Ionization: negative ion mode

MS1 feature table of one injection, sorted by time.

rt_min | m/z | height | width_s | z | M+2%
17.25 | 1217.859 | 3.2e1 | 4 | - | -
17.26 | 1123.874 | 7.4e1 | 3 | - | -
17.26 | 685.519 | 5.5e1 | 7 | - | -
17.26 | 1163.858 | 5.3e1 | 4 | - | -
17.26 | 1139.855 | 3.8e1 | 5 | - | -
17.26 | 1158.802 | 3.8e1 | 4 | - | -
17.26 | 1027.809 | 3.6e1 | 8 | - | -
17.26 | 803.599 | 3.0e1 | 5 | - | -
17.26 | 574.433 | 2.8e1 | 4 | - | -
17.26 | 1008.781 | 2.3e1 | 3 | - | -
17.26 | 1441.025 | 2.1e1 | 8 | - | -
17.27 | 1048.797 | 5.4e1 | 4 | - | -
17.27 | 1163.884 | 5.3e1 | 5 | - | -
17.27 | 1198.927 | 4.9e1 | 6 | - | -
17.27 | 951.779 | 4.9e1 | 5 | - | -
17.27 | 1144.840 | 4.1e1 | 5 | - | -
17.27 | 691.525 | 3.9e1 | 16 | - | -
17.27 | 759.621 | 3.6e1 | 9 | 1 | -
17.27 | 1056.743 | 3.6e1 | 5 | - | -
17.27 | 881.722 | 3.6e1 | 2 | - | -
17.27 | 1167.850 | 3.4e1 | 5 | - | -
17.27 | 1006.755 | 2.8e1 | 5 | - | -
17.28 | 1132.858 | 5.2e1 | 5 | - | -
17.28 | 113.927 | 4.7e1 | 6 | - | -
17.28 | 599.368 | 4.0e1 | 5 | - | -
17.28 | 585.386 | 4.0e1 | 4 | - | -
17.28 | 293.185 | 2.0e1 | 4 | - | -
17.28 | 1118.860 | 5.9e1 | 7 | - | -
17.28 | 775.571 | 5.3e1 | 4 | - | -
17.28 | 943.731 | 4.2e1 | 8 | - | -
17.28 | 770.459 | 4.1e1 | 6 | - | -
17.28 | 1015.797 | 3.8e1 | 9 | - | -
17.28 | 978.740 | 2.5e1 | 4 | - | -
17.29 | 899.668 | 4.6e1 | 7 | 1 | -
17.29 | 711.504 | 4.1e1 | 8 | - | -
17.29 | 1139.839 | 3.8e1 | 8 | - | -
17.29 | 910.728 | 3.6e1 | 5 | - | -
17.29 | 1352.009 | 3.5e1 | 6 | - | -
17.30 | 831.606 | 6.2e1 | 8 | - | -
17.30 | 1109.844 | 5.7e1 | 4 | - | -
17.30 | 1115.833 | 3.9e1 | 5 | - | -
17.30 | 493.349 | 3.7e1 | 4 | - | -
17.30 | 982.584 | 2.9e1 | 5 | - | -
17.30 | 1181.862 | 2.6e1 | 3 | - | -
17.31 | 1141.831 | 5.9e1 | 12 | 1 | -
17.31 | 1094.849 | 5.1e1 | 4 | - | -
17.31 | 987.818 | 4.4e1 | 7 | - | -
17.31 | 585.370 | 3.4e1 | 5 | - | -
17.31 | 1021.760 | 3.3e1 | 10 | - | -
17.31 | 1210.860 | 2.8e1 | 6 | - | -
17.31 | 768.458 | 2.7e1 | 3 | - | -
17.31 | 713.168 | 2.3e1 | 5 | - | -
17.31 | 423.321 | 2.2e1 | 4 | - | -
17.32 | 1000.819 | 7.0e1 | 4 | - | -
17.32 | 763.584 | 6.7e1 | 6 | - | -
17.32 | 983.784 | 5.4e1 | 24 | - | -
17.32 | 1212.892 | 5.1e1 | 3 | - | -
17.32 | 725.546 | 5.1e1 | 8 | - | -
17.32 | 1155.855 | 4.1e1 | 4 | - | -
17.32 | 924.717 | 3.9e1 | 8 | - | -
17.32 | 1056.759 | 3.3e1 | 4 | - | -
17.32 | 1159.871 | 3.1e1 | 4 | - | -
17.32 | 1339.998 | 2.2e1 | 4 | - | -
17.33 | 727.523 | 4.1e1 | 5 | - | -
17.33 | 715.512 | 3.6e1 | 4 | - | -
17.33 | 705.479 | 3.4e1 | 4 | - | -
17.33 | 1179.870 | 3.4e1 | 3 | - | -
17.33 | 136.894 | 3.1e1 | 5 | - | -
17.33 | 1353.981 | 2.8e1 | 6 | - | -
17.33 | 1219.781 | 2.6e1 | 4 | - | -
17.33 | 1247.808 | 2.3e1 | 4 | - | -
17.34 | 1118.836 | 5.2e1 | 9 | - | -
17.34 | 1162.876 | 5.0e1 | 4 | - | -
17.34 | 923.735 | 3.6e1 | 5 | - | -
17.34 | 1116.819 | 3.2e1 | 5 | - | -
17.34 | 1441.026 | 2.6e1 | 2 | - | -
17.34 | 1204.852 | 1.8e1 | 4 | - | -
17.34 | 481.333 | 5.6e1 | 8 | - | -
17.34 | 899.673 | 5.1e1 | 11 | - | -
17.34 | 931.708 | 4.5e1 | 3 | - | -
17.34 | 847.637 | 4.3e1 | 6 | - | -
17.34 | 981.592 | 4.3e1 | 4 | - | -
17.34 | 885.685 | 3.5e1 | 4 | - | -
17.34 | 1159.838 | 3.4e1 | 4 | - | -
17.34 | 114.935 | 2.3e1 | 4 | - | -
17.34 | 946.676 | 2.0e1 | 6 | - | -
17.35 | 881.708 | 4.4e1 | 4 | - | -
17.35 | 1164.865 | 4.2e1 | 3 | - | -
17.35 | 1171.855 | 3.4e1 | 9 | - | -
17.35 | 201.862 | 2.7e1 | 7 | - | -
17.35 | 1003.757 | 2.4e1 | 4 | - | -
17.36 | 909.727 | 6.2e1 | 8 | - | -
17.36 | 1129.833 | 5.0e1 | 17 | - | -
17.37 | 1078.806 | 6.8e1 | 27 | 1 | -
17.37 | 888.699 | 6.0e1 | 9 | - | -
17.37 | 817.553 | 5.6e1 | 5 | - | -
17.37 | 485.281 | 4.8e1 | 7 | - | -
17.37 | 1089.821 | 3.9e1 | 9 | - | -
17.37 | 910.744 | 3.4e1 | 7 | - | -
17.37 | 774.617 | 2.6e1 | 3 | - | -
17.38 | 1065.797 | 5.8e1 | 5 | - | -
17.38 | 700.504 | 5.7e1 | 11 | - | -
17.38 | 1057.804 | 5.6e1 | 8 | 1 | -
17.38 | 1253.900 | 4.9e1 | 10 | 1 | -
17.38 | 1101.809 | 4.6e1 | 17 | - | -
17.38 | 1337.995 | 4.3e1 | 6 | - | -
17.38 | 1146.879 | 3.5e1 | 6 | - | -
17.38 | 1045.796 | 3.1e1 | 6 | - | -
17.38 | 1076.812 | 2.2e1 | 9 | - | -
17.38 | 1437.996 | 2.0e1 | 4 | - | -
17.38 | 1072.771 | 2.0e1 | 5 | - | -
17.39 | 981.788 | 6.5e1 | 16 | - | -
17.39 | 984.787 | 4.1e1 | 5 | - | -
17.39 | 711.519 | 3.5e1 | 7 | - | -
17.39 | 713.514 | 3.1e1 | 4 | - | -
17.39 | 1087.815 | 3.0e1 | 8 | - | -
17.39 | 1248.833 | 1.7e1 | 5 | - | -
17.39 | 113.929 | 6.2e1 | 31 | - | -
17.39 | 1226.902 | 4.7e1 | 3 | - | -
17.39 | 847.644 | 4.1e1 | 5 | - | -
17.39 | 1128.833 | 3.9e1 | 5 | - | -
17.39 | 775.566 | 3.9e1 | 6 | - | -
17.39 | 1205.803 | 3.2e1 | 8 | - | -
17.39 | 1160.852 | 3.0e1 | 5 | - | -
17.39 | 703.492 | 2.9e1 | 4 | - | -
17.39 | 1061.806 | 2.6e1 | 3 | - | -
17.39 | 423.327 | 2.1e1 | 4 | - | -
17.40 | 806.631 | 6.9e1 | 19 | - | -
17.40 | 1150.860 | 6.8e1 | 7 | - | -
17.40 | 829.625 | 6.6e1 | 10 | - | -
17.40 | 1211.911 | 6.3e1 | 4 | - | -
17.40 | 1240.897 | 4.9e1 | 6 | - | -
17.40 | 1177.875 | 4.8e1 | 5 | - | -
17.40 | 485.287 | 4.0e1 | 14 | - | -
17.40 | 1339.005 | 3.7e1 | 13 | - | -
17.40 | 1154.822 | 3.2e1 | 4 | - | -
17.40 | 1235.851 | 2.9e1 | 3 | - | -
17.40 | 957.714 | 2.7e1 | 4 | - | -
17.40 | 1184.838 | 2.5e1 | 8 | - | -
17.41 | 829.609 | 6.9e1 | 4 | - | -
17.41 | 1104.846 | 6.9e1 | 14 | - | -
17.41 | 1117.852 | 6.6e1 | 19 | - | -
17.41 | 585.398 | 4.6e1 | 5 | - | -
17.41 | 1001.821 | 4.6e1 | 8 | - | -
17.41 | 577.449 | 3.3e1 | 4 | - | -
17.41 | 1025.803 | 3.0e1 | 4 | - | -
17.41 | 799.610 | 2.6e1 | 4 | - | -
17.41 | 815.608 | 2.3e1 | 4 | - | -
17.41 | 914.692 | 2.3e1 | 6 | - | -
17.41 | 1086.814 | 2.0e1 | 5 | - | -
17.41 | 1238.894 | 2.0e1 | 6 | - | -
17.41 | 869.515 | 1.8e1 | 3 | - | -
17.42 | 1013.794 | 6.0e1 | 16 | - | -
17.42 | 1055.755 | 5.4e1 | 10 | - | -
17.42 | 1198.901 | 5.4e1 | 10 | - | -
17.42 | 1143.847 | 4.9e1 | 3 | - | -
17.42 | 759.612 | 4.2e1 | 4 | - | -
17.42 | 1227.906 | 3.5e1 | 8 | - | -
17.42 | 982.786 | 3.2e1 | 9 | - | -
17.42 | 1112.816 | 2.9e1 | 4 | 1 | -
17.42 | 1097.819 | 2.6e1 | 4 | - | -
17.42 | 1100.810 | 2.3e1 | 7 | - | -
17.43 | 1239.892 | 6.0e1 | 27 | - | -
17.43 | 1079.794 | 4.5e1 | 8 | - | -
17.43 | 830.637 | 3.9e1 | 4 | - | -
17.43 | 701.508 | 3.3e1 | 3 | - | -
17.43 | 1053.791 | 3.2e1 | 4 | - | -
17.43 | 1207.837 | 3.1e1 | 4 | - | -
17.43 | 1295.928 | 3.1e1 | 4 | - | -
17.43 | 1028.789 | 2.7e1 | 6 | - | -
17.43 | 705.497 | 2.7e1 | 7 | - | -
17.43 | 848.640 | 2.6e1 | 4 | - | -
17.43 | 102.938 | 2.1e1 | 5 | - | -
17.44 | 917.688 | 6.3e1 | 9 | - | -
17.44 | 888.678 | 6.0e1 | 4 | - | -
17.44 | 943.745 | 4.7e1 | 6 | - | -
17.44 | 1012.782 | 4.2e1 | 4 | - | -
17.44 | 859.658 | 3.7e1 | 5 | - | -
17.44 | 1164.838 | 3.4e1 | 5 | - | -
17.44 | 1170.827 | 3.0e1 | 4 | - | -
17.45 | 921.696 | 2.8e1 | 4 | - | -
17.45 | 713.184 | 2.3e1 | 2 | - | -
17.45 | 720.487 | 1.9e1 | 6 | - | -
17.45 | 997.813 | 6.5e1 | 6 | - | -
17.45 | 1180.852 | 5.7e1 | 10 | - | -
17.45 | 925.692 | 4.1e1 | 6 | - | -
17.45 | 1224.867 | 3.5e1 | 7 | - | -
17.45 | 1099.825 | 3.3e1 | 16 | - | -
17.45 | 679.424 | 2.8e1 | 4 | - | -
17.45 | 1098.780 | 2.3e1 | 4 | - | -
17.45 | 125.931 | 1.7e1 | 4 | - | -
17.46 | 1104.861 | 7.3e1 | 4 | - | -
17.46 | 642.494 | 6.5e1 | 3 | - | -
17.46 | 919.703 | 4.9e1 | 4 | - | -
17.46 | 1144.835 | 3.6e1 | 6 | - | -
17.46 | 1237.887 | 3.2e1 | 7 | - | -
17.46 | 1339.981 | 2.5e1 | 5 | - | -
17.46 | 114.935 | 1.9e1 | 4 | - | -
17.46 | 804.562 | 1.9e1 | 8 | - | -
17.47 | 1226.873 | 4.1e1 | 4 | - | -
17.47 | 438.350 | 3.4e1 | 10 | - | -
17.47 | 1199.920 | 3.2e1 | 5 | - | -
17.47 | 978.722 | 2.8e1 | 4 | - | -
17.47 | 1281.908 | 2.5e1 | 5 | - | -
17.47 | 1247.847 | 2.5e1 | 5 | - | -
17.47 | 201.865 | 2.0e1 | 4 | - | -
17.48 | 1177.865 | 4.1e1 | 4 | - | -
17.48 | 1167.830 | 3.1e1 | 3 | - | -
17.48 | 890.693 | 2.8e1 | 3 | - | -
17.48 | 495.353 | 1.9e1 | 5 | - | -
17.49 | 467.334 | 6.9e1 | 5 | - | -
17.49 | 1057.787 | 5.2e1 | 6 | - | -
17.49 | 1226.892 | 5.2e1 | 4 | - | -
17.49 | 995.776 | 3.9e1 | 6 | - | -
17.49 | 1338.006 | 3.7e1 | 8 | 1 | -
17.49 | 920.714 | 3.7e1 | 8 | - | -
17.49 | 1037.797 | 2.2e1 | 5 | - | -
17.49 | 992.745 | 2.1e1 | 4 | - | -
17.50 | 845.614 | 7.0e1 | 11 | - | -
17.50 | 836.522 | 6.7e1 | 4 | - | -
17.50 | 1090.835 | 4.0e1 | 4 | - | -
17.50 | 1152.867 | 3.2e1 | 4 | - | -
17.50 | 1267.913 | 2.9e1 | 7 | - | -
17.50 | 1071.784 | 2.8e1 | 5 | - | -
17.50 | 1441.055 | 2.7e1 | 5 | - | -
17.50 | 1006.743 | 2.6e1 | 6 | - | -
17.50 | 1143.830 | 6.0e1 | 9 | - | -
17.50 | 810.511 | 5.0e1 | 2 | - | -
17.50 | 1157.846 | 4.8e1 | 7 | - | -
17.50 | 627.457 | 4.7e1 | 4 | - | -
17.50 | 1153.836 | 4.0e1 | 4 | 1 | -
17.50 | 913.695 | 3.5e1 | 2 | - | -
17.50 | 807.627 | 3.3e1 | 5 | - | -
17.50 | 1218.867 | 2.8e1 | 7 | - | -
17.50 | 701.523 | 2.7e1 | 5 | - | -
17.51 | 117.929 | 7.1e1 | 7 | - | -
17.51 | 903.677 | 7.1e1 | 14 | - | -
17.51 | 1179.855 | 7.0e1 | 9 | - | -
17.51 | 1059.789 | 3.7e1 | 5 | - | -
17.51 | 932.704 | 2.3e1 | 4 | - | -
17.52 | 1161.859 | 6.4e1 | 5 | - | -
17.52 | 1212.911 | 6.1e1 | 14 | - | -
17.52 | 889.681 | 4.7e1 | 11 | - | -
17.52 | 968.794 | 4.4e1 | 4 | - | -
17.52 | 1255.922 | 3.5e1 | 5 | - | -
17.52 | 1146.842 | 3.3e1 | 6 | - | -
17.52 | 325.192 | 2.5e1 | 6 | - | -
17.53 | 763.578 | 6.8e1 | 4 | - | -
17.53 | 1036.768 | 4.5e1 | 6 | - | -
17.53 | 918.659 | 4.0e1 | 3 | - | -
17.53 | 993.772 | 3.9e1 | 4 | - | -
17.53 | 1253.904 | 3.5e1 | 3 | - | -
17.53 | 1338.992 | 3.2e1 | 4 | - | -
17.53 | 1441.027 | 2.9e1 | 16 | - | -
17.53 | 1296.935 | 2.4e1 | 6 | - | -
17.53 | 1114.836 | 2.2e1 | 4 | - | -
17.54 | 1048.791 | 6.8e1 | 12 | - | -
17.54 | 919.684 | 5.0e1 | 11 | - | -
17.54 | 395.273 | 3.0e1 | 4 | - | -
17.55 | 1131.848 | 7.2e1 | 23 | - | -
17.55 | 711.518 | 5.9e1 | 5 | - | -
17.55 | 781.613 | 3.4e1 | 8 | - | -
17.55 | 875.685 | 2.9e1 | 6 | - | -
17.55 | 925.214 | 2.6e1 | 7 | - | -
17.56 | 144.926 | 4.4e1 | 29 | - | -
17.56 | 1255.893 | 3.3e1 | 4 | - | -
17.56 | 1100.825 | 2.4e1 | 3 | - | -
17.56 | 1211.906 | 7.2e1 | 11 | - | -
17.56 | 806.633 | 6.0e1 | 6 | - | -
17.56 | 1118.843 | 5.7e1 | 4 | - | -
17.56 | 929.712 | 5.6e1 | 4 | - | -
17.56 | 1213.903 | 3.9e1 | 9 | - | -
17.56 | 1440.026 | 3.4e1 | 4 | - | -
17.56 | 1219.802 | 3.3e1 | 7 | - | -
17.56 | 125.932 | 2.3e1 | 3 | - | -
17.57 | 1007.755 | 4.1e1 | 6 | - | -
17.57 | 1009.800 | 3.2e1 | 4 | - | -
17.57 | 981.580 | 2.5e1 | 5 | - | -
17.58 | 899.692 | 6.1e1 | 5 | - | -
17.58 | 998.813 | 5.3e1 | 7 | - | -
17.58 | 1155.831 | 5.0e1 | 9 | - | -
17.58 | 1165.844 | 3.3e1 | 4 | - | -
17.59 | 998.798 | 5.9e1 | 4 | - | -
17.59 | 585.394 | 4.1e1 | 4 | - | -
17.59 | 799.601 | 3.3e1 | 4 | - | -
17.59 | 930.730 | 3.0e1 | 6 | - | -
17.59 | 1083.771 | 2.2e1 | 4 | - | -
17.59 | 949.719 | 1.4e1 | 4 | - | -
17.60 | 212.840 | 5.8e1 | 6 | - | -
17.60 | 909.734 | 5.8e1 | 6 | - | -
17.60 | 303.773 | 3.6e1 | 4 | - | -
17.60 | 1087.802 | 3.0e1 | 4 | 1 | -
17.61 | 216.835 | 4.8e1 | 4 | - | -
17.61 | 1155.855 | 4.5e1 | 15 | - | -
17.61 | 1094.857 | 4.1e1 | 4 | - | -
17.61 | 1056.745 | 3.8e1 | 10 | - | -
17.61 | 527.431 | 2.4e1 | 4 | - | -
17.61 | 1193.860 | 2.1e1 | 5 | - | -
17.61 | 486.293 | 1.7e1 | 4 | - | -
17.61 | 1012.791 | 5.5e1 | 12 | - | -
17.61 | 1240.898 | 4.7e1 | 6 | - | -
17.61 | 1116.842 | 3.8e1 | 5 | - | -
17.61 | 1059.779 | 3.5e1 | 6 | - | -
17.61 | 817.512 | 3.3e1 | 5 | - | -
17.61 | 1085.784 | 2.9e1 | 5 | 1 | -
17.61 | 221.808 | 2.6e1 | 4 | - | -
17.61 | 1029.789 | 2.1e1 | 6 | - | -
17.62 | 997.802 | 7.4e1 | 6 | - | -
17.62 | 943.733 | 6.5e1 | 12 | - | -
17.62 | 123.906 | 6.5e1 | 10 | - | -
17.62 | 951.784 | 5.6e1 | 4 | - | -
17.62 | 1233.830 | 4.3e1 | 7 | - | -
17.62 | 900.671 | 4.2e1 | 9 | - | -
17.62 | 438.352 | 2.7e1 | 7 | - | -
17.62 | 1228.855 | 2.4e1 | 5 | - | -
17.63 | 769.424 | 6.9e1 | 7 | - | -
17.63 | 1065.782 | 6.5e1 | 9 | 1 | -
17.63 | 1131.860 | 6.4e1 | 6 | - | -
17.63 | 993.763 | 5.1e1 | 5 | - | -
17.63 | 984.796 | 4.5e1 | 6 | - | -
17.63 | 770.412 | 4.3e1 | 5 | - | -
17.63 | 1158.855 | 4.0e1 | 6 | - | -
17.63 | 937.693 | 3.9e1 | 3 | - | -
17.63 | 882.705 | 3.6e1 | 6 | - | -
17.63 | 1209.841 | 3.2e1 | 5 | - | -
17.63 | 1006.759 | 3.0e1 | 4 | - | -
17.63 | 223.804 | 2.8e1 | 6 | - | -
17.63 | 1210.860 | 2.1e1 | 5 | - | -
17.64 | 1127.845 | 5.9e1 | 4 | - | -
17.64 | 1218.859 | 3.9e1 | 7 | - | -
17.64 | 1154.827 | 3.2e1 | 9 | - | -
17.64 | 325.188 | 2.7e1 | 5 | - | -
17.65 | 1141.838 | 7.3e1 | 17 | - | -
17.65 | 918.682 | 5.7e1 | 8 | - | -
17.65 | 1144.838 | 5.5e1 | 8 | - | -
17.65 | 125.904 | 5.5e1 | 7 | - | -
17.65 | 1156.846 | 4.9e1 | 7 | - | -
17.65 | 952.782 | 4.9e1 | 5 | - | -
17.65 | 781.620 | 4.8e1 | 6 | - | -
17.65 | 1177.851 | 4.8e1 | 4 | - | -
17.65 | 1176.875 | 4.2e1 | 8 | - | -
17.65 | 1180.816 | 2.8e1 | 3 | - | -
17.65 | 1114.795 | 2.7e1 | 5 | - | -
17.65 | 945.746 | 2.6e1 | 5 | - | -
17.65 | 667.505 | 2.1e1 | 3 | - | -
17.66 | 1011.804 | 5.9e1 | 4 | - | -
17.66 | 1157.842 | 5.8e1 | 3 | - | -
17.66 | 1169.829 | 4.7e1 | 11 | - | -
17.66 | 1170.846 | 3.8e1 | 7 | 1 | -
17.66 | 977.739 | 3.6e1 | 4 | - | -
17.66 | 1171.878 | 2.8e1 | 6 | - | -
17.66 | 874.673 | 2.4e1 | 4 | - | -
17.67 | 585.424 | 6.0e1 | 3 | - | -
17.67 | 1128.853 | 5.8e1 | 16 | - | -
17.67 | 711.525 | 5.4e1 | 5 | - | -
17.67 | 995.791 | 4.5e1 | 10 | - | -
17.67 | 930.704 | 3.8e1 | 4 | - | -
17.67 | 467.336 | 3.2e1 | 3 | - | -
17.67 | 1213.930 | 3.2e1 | 7 | - | -
17.67 | 1037.781 | 3.1e1 | 10 | - | -
17.67 | 1174.828 | 2.8e1 | 4 | - | -
17.67 | 1440.031 | 3.9e1 | 7 | - | -
17.67 | 939.711 | 3.8e1 | 6 | - | -
17.67 | 1226.895 | 3.4e1 | 4 | - | -
17.67 | 1181.854 | 3.4e1 | 3 | - | -
17.68 | 1013.807 | 6.9e1 | 7 | - | -
17.68 | 951.767 | 5.9e1 | 4 | - | -
17.68 | 1127.832 | 5.3e1 | 3 | - | -
17.68 | 919.700 | 4.4e1 | 5 | - | -
17.68 | 1017.804 | 1.9e1 | 6 | - | -
17.68 | 543.435 | 1.9e1 | 6 | - | -
17.69 | 730.546 | 3.9e1 | 9 | - | -
17.69 | 1217.845 | 3.6e1 | 8 | - | -
17.69 | 1241.864 | 3.4e1 | 6 | - | -
17.69 | 921.690 | 2.8e1 | 3 | - | -
17.69 | 1265.881 | 2.2e1 | 5 | - | -
17.70 | 787.560 | 7.0e1 | 3 | - | -
17.70 | 903.691 | 5.8e1 | 10 | - | -
17.70 | 1198.893 | 5.2e1 | 6 | - | -
17.70 | 1159.845 | 4.0e1 | 8 | - | -
17.70 | 882.735 | 3.8e1 | 4 | - | -
17.70 | 988.791 | 2.9e1 | 5 | - | -
17.71 | 1129.845 | 5.2e1 | 3 | - | -
17.71 | 1142.834 | 5.1e1 | 4 | - | -
17.71 | 1157.822 | 5.1e1 | 4 | - | -
17.71 | 996.791 | 4.4e1 | 3 | - | -
17.71 | 992.778 | 4.2e1 | 3 | - | -
17.71 | 1146.861 | 3.9e1 | 6 | - | -
17.71 | 1164.852 | 3.8e1 | 10 | - | -
17.71 | 1352.014 | 3.3e1 | 10 | - | -
17.71 | 1026.783 | 2.8e1 | 6 | - | -
17.71 | 981.591 | 2.4e1 | 3 | - | -
17.71 | 1242.916 | 1.6e1 | 5 | - | -
17.72 | 889.678 | 7.2e1 | 11 | - | -
17.72 | 1078.811 | 7.0e1 | 7 | - | -
17.72 | 899.670 | 6.0e1 | 7 | - | -
17.72 | 1165.844 | 4.7e1 | 3 | - | -
17.72 | 1055.745 | 4.7e1 | 9 | - | -
17.72 | 1218.866 | 3.8e1 | 4 | - | -
17.72 | 571.407 | 3.2e1 | 5 | - | -
